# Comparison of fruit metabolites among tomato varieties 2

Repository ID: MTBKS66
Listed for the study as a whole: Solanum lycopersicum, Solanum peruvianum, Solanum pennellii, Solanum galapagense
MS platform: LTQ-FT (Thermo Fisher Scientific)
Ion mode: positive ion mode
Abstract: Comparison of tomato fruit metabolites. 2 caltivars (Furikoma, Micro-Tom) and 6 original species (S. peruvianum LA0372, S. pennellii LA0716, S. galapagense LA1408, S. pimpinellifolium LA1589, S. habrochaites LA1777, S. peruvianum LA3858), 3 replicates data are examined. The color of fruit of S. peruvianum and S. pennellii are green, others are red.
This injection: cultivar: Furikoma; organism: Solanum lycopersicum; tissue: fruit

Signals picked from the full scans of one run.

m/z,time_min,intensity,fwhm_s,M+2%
359.749,2.49,1.3e4,21,-
539.620,2.49,1.3e4,23,-
558.922,2.49,1.1e4,13,-
810.952,2.49,1.1e4,8,-
1125.693,2.49,9.5e3,21,-
269.809,2.49,9.1e3,45,-
415.450,2.49,9.0e3,21,-
625.279,2.49,9.0e3,13,-
179.874,2.49,7.8e3,12,-
394.338,2.49,7.2e3,11,-
553.587,2.49,7.0e3,36,-
811.888,2.49,6.0e3,23,-
1124.646,2.49,4.5e3,15,-
818.419,2.52,5.5e4,128,-
553.266,2.52,3.7e4,28,-
1217.576,2.52,1.9e4,204,-
415.199,2.52,1.4e4,6,-
834.916,2.52,1.3e4,11,-
609.242,2.52,1.2e4,13,-
810.467,2.52,5.5e3,13,-
821.409,2.52,4.4e3,36,-
235.179,2.57,2.1e4,41,-
309.006,2.62,2.5e4,13,-
309.987,2.62,4.5e3,48,-
810.883,2.65,2.7e4,17,-
553.262,2.65,2.4e4,33,-
376.035,2.65,6.9e3,28,-
307.991,2.65,3.5e3,51,-
265.954,2.68,3.9e4,16,-
1115.586,2.68,4.9e3,16,-
236.184,2.71,2.8e4,8,-
1218.553,2.71,1.6e4,10,-
1118.736,2.71,1.6e4,93,-
579.271,2.71,5.4e3,15,-
818.897,2.71,5.4e3,23,-
313.993,2.79,1.2e4,31,-
377.042,2.79,7.6e3,41,-
843.463,2.79,7.0e3,20,-
359.740,2.79,7.0e3,15,-
608.270,2.79,3.7e3,15,-
810.382,2.82,3.4e4,8,-
540.948,2.82,9.2e3,7,-
269.812,2.82,6.3e3,27,-
1218.509,2.82,3.5e3,8,-
821.404,2.82,3.5e3,19,-
553.935,2.87,6.4e3,55,-
378.045,2.87,2.2e3,8,-
811.386,2.90,1.3e4,26,-
812.413,2.90,8.7e3,20,-
553.602,2.93,1.5e4,24,-
834.424,2.93,7.0e3,17,-
1139.678,2.93,5.2e3,17,-
625.285,2.93,3.8e3,8,-
610.315,2.95,4.8e3,61,-
266.958,2.95,4.7e3,15,-
380.035,2.98,1.0e4,17,-
821.417,2.98,5.2e3,30,-
1115.579,2.98,5.0e3,8,-
1219.589,3.01,3.9e3,27,-
1101.697,3.04,5.7e4,9,-
267.952,3.04,4.0e4,17,-
1217.559,3.04,2.3e4,11,-
1118.723,3.04,1.3e4,12,-
1361.263,3.04,1.3e4,16,-
415.200,3.04,9.7e3,38,-
1495.800,3.04,8.9e3,21,-
311.999,3.04,8.4e3,9,-
810.346,3.04,7.7e3,9,-
269.814,3.04,5.9e3,16,-
376.044,3.04,5.6e3,7,-
810.379,3.07,3.4e4,11,-
611.278,3.07,7.5e3,26,-
235.178,3.10,1.7e4,12,-
235.183,3.10,1.6e4,7,-
376.034,3.10,6.0e3,35,-
215.850,3.10,5.6e3,21,-
810.969,3.10,5.4e3,21,-
235.175,3.10,2.8e3,26,-
1119.742,3.19,8.6e3,35,-
1217.508,3.22,4.3e3,21,-
818.395,3.22,3.1e3,23,-
579.273,3.31,4.1e3,18,-
309.005,3.36,3.9e4,28,-
570.327,3.36,2.2e4,16,-
558.587,3.36,9.6e3,21,-
612.292,3.36,7.6e3,79,-
625.278,3.36,7.3e3,16,-
269.812,3.36,7.2e3,16,-
267.952,3.39,4.8e4,9,-
830.398,3.39,9.4e3,27,-
810.345,3.39,7.5e3,23,-
415.451,3.39,7.2e3,25,-
308.978,3.39,4.3e3,12,-
810.470,3.42,3.8e3,27,-
608.272,3.42,3.4e3,32,-
834.418,3.45,1.5e4,48,-
553.932,3.45,8.7e3,27,-
1102.664,3.45,7.5e3,11,-
821.412,3.48,6.3e3,25,-
310.998,3.48,5.5e3,89,-
